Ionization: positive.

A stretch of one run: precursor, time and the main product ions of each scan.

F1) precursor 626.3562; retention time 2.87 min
Minor, below 10% | 89.062 133.087 177.115 466.240 541.016 559.025 622.037
Moderate, 10-40% | 624.040
Major, above 40% of base peak | 623.037 626.355

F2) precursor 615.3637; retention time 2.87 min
Moderate, 10-40% | 166.091 221.141 259.097 591.323 612.338 613.338
Major, above 40% of base peak | 89.061 133.087 144.078 177.114

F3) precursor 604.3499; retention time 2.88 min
Moderate, 10-40% | 102.069 124.082 137.061 177.113 464.218 466.236
Major, above 40% of base peak | 89.061 133.088 151.041 359.165

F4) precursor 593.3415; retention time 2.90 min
Minor, below 10% | 466.241 467.247 470.271
Moderate, 10-40% | 345.182 468.256 469.262 591.326 593.341
Major, above 40% of base peak | 343.171 344.177

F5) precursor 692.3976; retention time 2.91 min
Minor, below 10% | 89.061 124.085 133.088 177.115 334.072 381.100 381.193 689.393
Moderate, 10-40% | 333.067
Major, above 40% of base peak | 692.399

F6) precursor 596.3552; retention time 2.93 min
Moderate, 10-40% | 346.186 468.252 469.259 471.271 593.335 596.355
Major, above 40% of base peak | 343.168 344.175 345.182 470.268

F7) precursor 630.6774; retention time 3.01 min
Minor, below 10% | 102.066 124.078 144.075 166.087 628.667 628.999
Moderate, 10-40% | 89.058 133.084 177.109
Major, above 40% of base peak | 630.673

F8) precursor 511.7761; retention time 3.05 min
Moderate, 10-40% | 73.027 87.042 102.066 124.077 144.074 146.091 177.108 511.771
Major, above 40% of base peak | 89.058 133.084

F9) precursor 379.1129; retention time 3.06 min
Minor, below 10% | 173.128 201.120 346.274 347.065
Moderate, 10-40% | 102.092 123.118 346.060 363.297 371.211
Major, above 40% of base peak | 379.112

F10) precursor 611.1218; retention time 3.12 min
Moderate, 10-40% | 73.030 102.070 124.083 144.079 146.096 166.092
Major, above 40% of base peak | 89.061 133.088 177.114 180.104

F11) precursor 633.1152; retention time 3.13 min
Moderate, 10-40% | 80.056 102.069 124.083 144.079 146.096 166.093
Major, above 40% of base peak | 89.061 133.088 177.115 633.112

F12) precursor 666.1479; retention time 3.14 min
Moderate, 10-40% | 80.057 87.046 102.070 124.083 144.080 146.097 166.093
Major, above 40% of base peak | 89.062 133.089 177.116

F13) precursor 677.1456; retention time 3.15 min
Moderate, 10-40% | 87.046 102.070 124.083 144.080 146.096 221.142
Major, above 40% of base peak | 89.062 133.089 177.116 677.142

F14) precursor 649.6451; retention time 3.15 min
Moderate, 10-40% | 124.084 144.080 146.096 166.093 188.107
Major, above 40% of base peak | 89.062 102.070 133.088 177.116 345.151

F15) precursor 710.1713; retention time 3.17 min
Moderate, 10-40% | 87.046 102.069 124.083 144.079 146.096 155.101 166.092
Major, above 40% of base peak | 89.061 133.088 177.115

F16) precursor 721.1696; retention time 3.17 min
Moderate, 10-40% | 102.069 124.083 144.079 146.096 166.093 221.142
Major, above 40% of base peak | 89.061 133.088 177.115 721.167

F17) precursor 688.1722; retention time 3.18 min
Moderate, 10-40% | 87.046 102.069 144.079 146.096 166.092 221.142
Major, above 40% of base peak | 89.062 124.083 133.088 177.115

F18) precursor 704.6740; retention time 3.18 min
Moderate, 10-40% | 73.030 102.069 124.083 144.079 146.096 166.092 221.142
Major, above 40% of base peak | 89.062 133.088 177.115

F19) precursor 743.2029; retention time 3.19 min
Moderate, 10-40% | 73.030 87.046 102.069 124.083 144.079 146.096 166.093
Major, above 40% of base peak | 89.061 133.088 177.115

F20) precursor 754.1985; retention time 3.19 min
Moderate, 10-40% | 87.046 102.070 124.083 144.079 146.096 166.093 221.142
Major, above 40% of base peak | 89.062 133.088 177.115

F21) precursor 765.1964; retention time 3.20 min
Moderate, 10-40% | 102.069 124.083 144.079 146.096 166.093 221.142
Major, above 40% of base peak | 89.062 133.088 177.115 765.192

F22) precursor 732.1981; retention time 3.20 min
Moderate, 10-40% | 80.056 87.046 102.070 124.083 144.079 146.097 221.141
Major, above 40% of base peak | 89.062 133.088 177.115

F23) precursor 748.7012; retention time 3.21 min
Moderate, 10-40% | 102.070 124.083 144.079 146.096 166.093 188.105 221.141
Major, above 40% of base peak | 89.061 133.088 177.115

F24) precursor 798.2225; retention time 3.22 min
Moderate, 10-40% | 87.045 102.069 124.082 144.078 146.095 166.091 221.140
Major, above 40% of base peak | 89.061 133.087 177.114

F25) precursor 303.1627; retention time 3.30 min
Minor, below 10% | 124.073 148.072 228.120 229.127
Moderate, 10-40% | 166.082 215.113 230.135 244.147 303.163
Major, above 40% of base peak | 243.144

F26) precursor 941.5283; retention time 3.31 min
Moderate, 10-40% | 102.066 124.078 144.074 146.091 166.086 188.099 221.132
Major, above 40% of base peak | 89.058 133.083 177.108

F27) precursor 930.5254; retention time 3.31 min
Moderate, 10-40% | 102.066 124.078 144.073 146.091 151.038 166.085 221.133
Major, above 40% of base peak | 89.058 133.083 177.108

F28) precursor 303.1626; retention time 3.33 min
Minor, below 10% | 124.073 214.105 229.127
Moderate, 10-40% | 166.082 215.113 228.122 230.136 244.146 303.163
Major, above 40% of base peak | 243.143

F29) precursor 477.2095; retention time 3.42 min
Moderate, 10-40% | 109.101 127.113 151.037 153.053 167.104 202.961 250.113 251.124
Major, above 40% of base peak | 220.972 249.109

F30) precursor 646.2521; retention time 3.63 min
Minor, below 10% | 299.125 347.127
Moderate, 10-40% | 137.060 187.075 201.091 298.116 321.112 333.112 335.128
Major, above 40% of base peak | 297.112

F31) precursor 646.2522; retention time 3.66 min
Minor, below 10% | 299.124 347.127
Moderate, 10-40% | 137.059 187.075 201.091 298.116 321.112 333.113 335.128
Major, above 40% of base peak | 297.112

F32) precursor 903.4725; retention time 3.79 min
Minor, below 10% | 126.059 137.059 147.043 283.098 375.133 790.439 901.464
Moderate, 10-40% | 151.039
Major, above 40% of base peak | 903.471

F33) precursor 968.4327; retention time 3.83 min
Minor, below 10% | 147.044 151.040 465.244 613.290 820.380
Moderate, 10-40% | 396.180 824.405 968.433
Major, above 40% of base peak | 822.397 823.400

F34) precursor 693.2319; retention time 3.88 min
Minor, below 10% | 89.062 133.087 152.043 233.082 297.112 313.108
Moderate, 10-40% | 137.060 339.122 693.228
Major, above 40% of base peak | 151.039

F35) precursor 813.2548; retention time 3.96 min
Moderate, 10-40% | 311.093 327.087 497.160 498.163 499.179 662.217 663.215 665.233
Major, above 40% of base peak | 151.039 153.055

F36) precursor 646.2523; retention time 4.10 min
Moderate, 10-40% | 137.060 175.076 187.075 201.091 298.116 299.129 321.112 333.112 335.130
Major, above 40% of base peak | 297.112

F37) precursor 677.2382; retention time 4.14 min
Moderate, 10-40% | 137.060 319.099 323.127 326.108 351.125 526.199 677.237
Major, above 40% of base peak | 151.039 293.082 325.107

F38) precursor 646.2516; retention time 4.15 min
Moderate, 10-40% | 137.060 175.074 201.091 298.115 321.113 333.113 335.128 347.127
Major, above 40% of base peak | 187.076 297.113

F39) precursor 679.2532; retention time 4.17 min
Moderate, 10-40% | 153.055 297.113 325.109 337.144 365.136 526.199 527.207
Major, above 40% of base peak | 137.060 151.039 364.131

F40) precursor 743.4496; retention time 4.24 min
Minor, below 10% | 352.162 417.293 431.248 434.294 449.253
Moderate, 10-40% | 351.158 357.282 416.286 433.294
Major, above 40% of base peak | 415.282

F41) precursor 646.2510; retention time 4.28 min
Moderate, 10-40% | 137.060 187.076 298.115 321.112 333.111 335.128 347.128 521.197
Major, above 40% of base peak | 201.091 297.113

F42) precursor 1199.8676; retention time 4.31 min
Minor, below 10% | 417.288 433.293 434.296 809.581
Moderate, 10-40% | 416.286 807.574 808.577
Major, above 40% of base peak | 415.282

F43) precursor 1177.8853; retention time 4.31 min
Minor, below 10% | 339.269 359.286 376.293 393.300 767.582 786.595
Moderate, 10-40% | 358.283 375.290 785.592
Major, above 40% of base peak | 357.279

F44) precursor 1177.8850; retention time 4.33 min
Minor, below 10% | 339.269 359.286 376.293 785.591 786.595
Moderate, 10-40% | 358.283 375.290
Major, above 40% of base peak | 357.279

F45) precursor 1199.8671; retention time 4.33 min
Minor, below 10% | 413.266 417.290 433.293 434.296 808.578
Moderate, 10-40% | 416.286 807.573
Major, above 40% of base peak | 415.282

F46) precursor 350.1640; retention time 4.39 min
Moderate, 10-40% | 133.065 147.983 159.041 179.001 203.082 298.049 316.060
Major, above 40% of base peak | 137.060 160.990 175.112

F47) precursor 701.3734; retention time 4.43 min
Minor, below 10% | 137.061 147.044 151.039 203.109 327.160 341.107 539.319 540.337
Moderate, 10-40% | 379.116
Major, above 40% of base peak | 701.372

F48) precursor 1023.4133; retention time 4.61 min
Minor, below 10% | 138.059 205.124 339.130 498.164 871.374 873.381 1023.420
Moderate, 10-40% | 366.141 497.167
Major, above 40% of base peak | 151.039

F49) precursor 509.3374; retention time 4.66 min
Minor, below 10% | 219.178 220.178 328.193 329.192 386.259
Moderate, 10-40% | 166.087 385.258
Major, above 40% of base peak | 384.254

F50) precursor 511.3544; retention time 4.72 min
Minor, below 10% | 180.101
Moderate, 10-40% | 220.176 293.186 383.249 385.255 508.323 509.329
Major, above 40% of base peak | 168.102 219.174 384.250

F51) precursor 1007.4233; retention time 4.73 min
Minor, below 10% | 152.042 349.139 484.183 883.370 1007.420
Moderate, 10-40% | 137.060 205.122 259.098
Major, above 40% of base peak | 151.039 483.180

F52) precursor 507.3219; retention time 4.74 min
Minor, below 10% | 184.073 219.176 327.186 328.192 382.239 386.262
Moderate, 10-40% | 385.257 507.322
Major, above 40% of base peak | 383.246 384.253

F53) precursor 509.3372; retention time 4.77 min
Minor, below 10% | 126.091 184.074 328.190 382.239 386.259 509.335
Moderate, 10-40% | 385.256 507.320
Major, above 40% of base peak | 383.246 384.252

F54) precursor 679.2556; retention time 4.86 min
Minor, below 10% | 261.089 275.105 293.116 294.120 310.119 327.151 679.246
Moderate, 10-40% | 151.038 326.147
Major, above 40% of base peak | 325.143

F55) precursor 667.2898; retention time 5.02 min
Moderate, 10-40% | 151.040 159.080 165.092 203.107 205.122 307.098 622.032
Major, above 40% of base peak | 137.060 151.075 339.121

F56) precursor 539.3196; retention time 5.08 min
Minor, below 10% | 185.131 339.292 441.339
Moderate, 10-40% | 104.107 485.265 537.343
Major, above 40% of base peak | 142.939 539.321

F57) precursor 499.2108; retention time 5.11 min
Moderate, 10-40% | 104.108 151.073 334.118 340.129 364.128 444.257 487.178
Major, above 40% of base peak | 142.938 184.074 443.252

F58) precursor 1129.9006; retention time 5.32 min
Minor, below 10% | 149.133 195.139 249.185 263.201 323.274 342.288 361.302
Moderate, 10-40% | 341.284 360.298
Major, above 40% of base peak | 359.295

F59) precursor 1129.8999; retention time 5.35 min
Minor, below 10% | 163.149 195.139 245.226 249.186 263.202 323.274 361.302
Moderate, 10-40% | 341.285 360.300
Major, above 40% of base peak | 359.295

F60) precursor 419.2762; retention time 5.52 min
Minor, below 10% | 136.078 278.072 293.133 342.287
Moderate, 10-40% | 129.052 277.069 417.226
Major, above 40% of base peak | 419.277

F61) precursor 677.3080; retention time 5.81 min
Minor, below 10% | 213.088 214.093 327.157 367.148
Moderate, 10-40% | 159.043 350.143 352.160
Major, above 40% of base peak | 349.141 351.156 677.306

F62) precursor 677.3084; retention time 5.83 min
Minor, below 10% | 203.106 367.159
Moderate, 10-40% | 160.047 213.088 350.149 352.159
Major, above 40% of base peak | 159.042 349.142 351.157 677.308

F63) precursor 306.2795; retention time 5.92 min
Minor, below 10% | 95.086 98.059 109.104 138.091
Moderate, 10-40% | 81.070 304.300
Major, above 40% of base peak | 306.280

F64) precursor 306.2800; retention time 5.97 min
Minor, below 10% | 81.055 98.061 136.931 208.169
Moderate, 10-40% | 80.050
Major, above 40% of base peak | 304.301 306.280

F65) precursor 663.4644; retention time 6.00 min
Minor, below 10% | 175.111 336.031 522.260 523.264
Moderate, 10-40% | 622.031
Major, above 40% of base peak | 663.464

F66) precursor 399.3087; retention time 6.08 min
Minor, below 10% | 116.973 117.961 119.957 126.970 131.976 133.972 248.929
Moderate, 10-40% | 115.961
Major, above 40% of base peak | 399.309

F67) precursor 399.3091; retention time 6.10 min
Minor, below 10% | 116.971 131.975 133.973 159.969 247.932 311.295 373.968
Moderate, 10-40% | 115.962 117.960
Major, above 40% of base peak | 399.308

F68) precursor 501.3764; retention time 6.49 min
Minor, below 10% | 155.013 314.276
Moderate, 10-40% | 313.274
Major, above 40% of base peak | 501.377

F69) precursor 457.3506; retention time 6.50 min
Minor, below 10% | 85.032 137.095 201.013 455.311 455.398
Moderate, 10-40% | 283.283 454.384
Major, above 40% of base peak | 282.279 457.351

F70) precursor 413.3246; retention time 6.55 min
Minor, below 10% | 83.084 123.080 149.135
Moderate, 10-40% | 151.075 177.088 191.109 205.123
Major, above 40% of base peak | 413.324

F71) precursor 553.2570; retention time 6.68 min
Minor, below 10% | 142.938 419.186 420.189
Moderate, 10-40% | 550.633 551.633
Major, above 40% of base peak | 553.255

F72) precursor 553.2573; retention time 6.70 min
Minor, below 10% | 95.090 142.938 419.187 420.189
Moderate, 10-40% | 550.629 551.632
Major, above 40% of base peak | 553.257

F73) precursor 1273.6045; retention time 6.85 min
Minor, below 10% | 525.171 582.248 639.310 640.310 659.287 660.310
Moderate, 10-40% | 581.242 638.310
Major, above 40% of base peak | 637.305

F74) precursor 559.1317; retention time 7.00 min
Minor, below 10% | 223.066 281.058 283.048 287.011 301.061 301.210 356.067 357.068 557.447
Major, above 40% of base peak | 559.131

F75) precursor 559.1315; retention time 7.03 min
Minor, below 10% | 184.886 223.064 283.053 287.014 301.214 357.072 557.459
Major, above 40% of base peak | 559.131

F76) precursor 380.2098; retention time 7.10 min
Moderate, 10-40% | 167.036 181.051 184.988 195.067 199.001
Major, above 40% of base peak | 170.996 174.990 185.011 189.005 199.026

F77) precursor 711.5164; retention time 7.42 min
Minor, below 10% | 164.920 255.213 338.239 357.273 709.143 709.500
Moderate, 10-40% | 337.235
Major, above 40% of base peak | 711.518

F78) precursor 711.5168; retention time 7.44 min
Minor, below 10% | 164.921 338.240 397.278 414.301 536.533
Moderate, 10-40% | 337.237
Major, above 40% of base peak | 711.518

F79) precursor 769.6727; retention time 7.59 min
Minor, below 10% | 148.003 247.170 339.267 464.282 489.286
Moderate, 10-40% | 355.268 358.280 488.277 769.676
Major, above 40% of base peak | 357.279

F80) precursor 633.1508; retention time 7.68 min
Minor, below 10% | 223.066 283.048 287.009 299.064 333.118 355.070 356.072 357.066 361.026
Major, above 40% of base peak | 633.151

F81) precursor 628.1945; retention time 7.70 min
Moderate, 10-40% | 225.044 266.999 281.050 357.067 359.029
Major, above 40% of base peak | 223.064 285.008 299.061 355.072 356.071

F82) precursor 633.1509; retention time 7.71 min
Minor, below 10% | 225.061 299.066 333.132 355.067 356.068 357.068 374.102 631.373 631.432
Major, above 40% of base peak | 633.151

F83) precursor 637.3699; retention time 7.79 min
Minor, below 10% | 104.993 118.973 159.003 163.000 283.267 311.299 357.278 634.152
Moderate, 10-40% | 635.150
Major, above 40% of base peak | 637.370

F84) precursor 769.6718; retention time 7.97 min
Moderate, 10-40% | 148.003 179.000 194.992 197.011 210.991 229.000 488.283 489.284 599.465
Major, above 40% of base peak | 769.673

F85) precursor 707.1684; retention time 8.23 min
Minor, below 10% | 223.064 299.063 309.257 353.162 356.071 357.069 357.277 359.027 536.544
Major, above 40% of base peak | 707.168

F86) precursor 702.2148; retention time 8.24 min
Moderate, 10-40% | 223.064 281.050 285.011 299.064 341.018 356.071 359.028 371.099 429.091
Major, above 40% of base peak | 355.070

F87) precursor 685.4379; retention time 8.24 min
Moderate, 10-40% | 285.010 342.018 356.069 357.069 429.088
Major, above 40% of base peak | 223.064 341.019 355.071 359.031 685.434

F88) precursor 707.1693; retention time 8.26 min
Minor, below 10% | 223.063 282.054 285.008 300.060 343.015 355.069 356.070 357.069 361.031
Major, above 40% of base peak | 707.168

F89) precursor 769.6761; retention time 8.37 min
Moderate, 10-40% | 148.005 179.002 194.997 229.003 459.272 477.284 579.314 599.459
Major, above 40% of base peak | 488.279 769.676

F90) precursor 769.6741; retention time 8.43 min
Moderate, 10-40% | 148.005 164.986 179.002 194.996 197.013 213.009 477.285 488.281 579.316
Major, above 40% of base peak | 769.673

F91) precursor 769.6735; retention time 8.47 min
Moderate, 10-40% | 148.004 179.002 194.995 197.011 213.007 229.003 519.289 537.302
Major, above 40% of base peak | 488.282 769.672

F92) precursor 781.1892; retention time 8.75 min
Minor, below 10% | 281.052 299.064 355.070 356.072 358.071 359.028 361.029 373.097
Moderate, 10-40% | 357.069
Major, above 40% of base peak | 781.188

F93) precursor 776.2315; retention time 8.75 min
Moderate, 10-40% | 223.064 281.052 299.063 341.019 356.071 357.068 359.027 371.102 429.090
Major, above 40% of base peak | 355.071

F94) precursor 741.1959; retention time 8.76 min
Moderate, 10-40% | 147.066 239.096 300.063 355.073
Major, above 40% of base peak | 149.045 281.051 299.063 341.019 359.029 415.036

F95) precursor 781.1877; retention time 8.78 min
Minor, below 10% | 223.064 285.009 299.065 355.069 356.074 359.030 361.029 371.102
Moderate, 10-40% | 357.067
Major, above 40% of base peak | 781.188

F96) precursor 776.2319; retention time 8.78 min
Moderate, 10-40% | 223.064 281.052 285.010 299.063 356.072 357.069 359.029 429.088
Major, above 40% of base peak | 355.071 371.102

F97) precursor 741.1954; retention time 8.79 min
Moderate, 10-40% | 147.065 149.045 221.085 239.095 341.019 355.071 415.038
Major, above 40% of base peak | 281.053 299.063 359.028

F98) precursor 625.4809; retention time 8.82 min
Minor, below 10% | 393.972 413.978 455.988 475.994 477.990 541.009 558.016
Moderate, 10-40% | 540.007 623.032
Major, above 40% of base peak | 622.029

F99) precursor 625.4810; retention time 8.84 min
Minor, below 10% | 393.971 455.988 475.996 477.991 541.009 558.017
Moderate, 10-40% | 540.007 623.032
Major, above 40% of base peak | 622.029

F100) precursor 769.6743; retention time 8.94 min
Minor, below 10% | 148.004
Moderate, 10-40% | 164.985 180.994 194.997 197.012 213.006 229.001 488.284
Major, above 40% of base peak | 179.001 769.674

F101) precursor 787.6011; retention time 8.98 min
Minor, below 10% | 148.008 504.275 623.552 784.541
Moderate, 10-40% | 486.259 784.188 785.189 785.585
Major, above 40% of base peak | 187.037 787.602

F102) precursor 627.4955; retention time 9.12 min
Minor, below 10% | 281.050 355.071 479.991 560.022 623.023 625.477
Moderate, 10-40% | 542.012 625.038 627.501
Major, above 40% of base peak | 624.034

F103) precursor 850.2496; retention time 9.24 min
Moderate, 10-40% | 223.064 281.052 299.062 341.018 356.070 357.069 359.031 371.101 429.089
Major, above 40% of base peak | 355.071

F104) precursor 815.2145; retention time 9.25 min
Moderate, 10-40% | 221.084 225.043 239.094 281.051 285.010 356.071 357.069 359.028
Major, above 40% of base peak | 299.062 355.070

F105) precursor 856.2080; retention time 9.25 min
Minor, below 10% | 223.064 281.053 299.066 358.069 373.096 431.087
Moderate, 10-40% | 355.071 356.074 357.070
Major, above 40% of base peak | 856.207

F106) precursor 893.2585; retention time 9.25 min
Moderate, 10-40% | 223.064 281.051 299.063 341.018 356.070 357.067 359.029 371.100 429.090
Major, above 40% of base peak | 355.070

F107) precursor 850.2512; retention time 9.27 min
Moderate, 10-40% | 223.063 281.052 299.061 356.071 357.069 359.030 371.103 372.102 429.089
Major, above 40% of base peak | 355.070

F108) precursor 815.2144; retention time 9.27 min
Moderate, 10-40% | 221.086 225.044 239.096 281.050 285.010 299.063 356.070 359.027 415.032
Major, above 40% of base peak | 355.070

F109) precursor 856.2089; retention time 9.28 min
Minor, below 10% | 282.055 285.007 301.062
Moderate, 10-40% | 224.064 355.072 356.068 357.067 358.067 373.096
Major, above 40% of base peak | 856.208

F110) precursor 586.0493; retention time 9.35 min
Minor, below 10% | 93.071 95.084 111.116 123.120 248.985 560.025
Moderate, 10-40% | 475.993 559.018 586.054
Major, above 40% of base peak | 558.016

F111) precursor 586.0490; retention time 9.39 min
Minor, below 10% | 209.083 393.969 455.994 495.996 559.023 583.466
Moderate, 10-40% | 475.999 586.045
Major, above 40% of base peak | 558.018

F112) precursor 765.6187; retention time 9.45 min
Moderate, 10-40% | 109.103 135.115 164.985 207.105 213.004
Major, above 40% of base peak | 167.069 179.000 194.998 229.004 765.621

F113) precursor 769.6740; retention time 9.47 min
Minor, below 10% | 180.983
Moderate, 10-40% | 164.985 167.070 179.000 194.997 197.012 210.989 213.007 229.001
Major, above 40% of base peak | 769.674

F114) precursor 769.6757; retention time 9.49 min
Moderate, 10-40% | 164.987 167.069 179.002 194.997 196.975 210.990 213.008 229.003 283.083
Major, above 40% of base peak | 769.674

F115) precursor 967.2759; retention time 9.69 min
Moderate, 10-40% | 281.053 299.061 341.017 356.071 357.068 359.033 371.100 430.091
Major, above 40% of base peak | 355.071 429.089

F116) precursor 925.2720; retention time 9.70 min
Moderate, 10-40% | 223.064 281.053 299.063 357.069 359.027 371.101 429.092
Major, above 40% of base peak | 355.071 356.072 922.008

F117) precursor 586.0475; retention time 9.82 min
Minor, below 10% | 125.995 393.968 413.978 455.989 475.987 494.007 495.996
Moderate, 10-40% | 559.018
Major, above 40% of base peak | 558.016 586.048

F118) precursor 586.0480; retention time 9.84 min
Minor, below 10% | 351.956 393.979 455.992
Moderate, 10-40% | 413.974 475.990 559.020 586.050
Major, above 40% of base peak | 558.018

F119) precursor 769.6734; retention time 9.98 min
Moderate, 10-40% | 148.003 164.987 179.002 180.983 194.998 197.012 213.007 229.002 488.280
Major, above 40% of base peak | 769.671
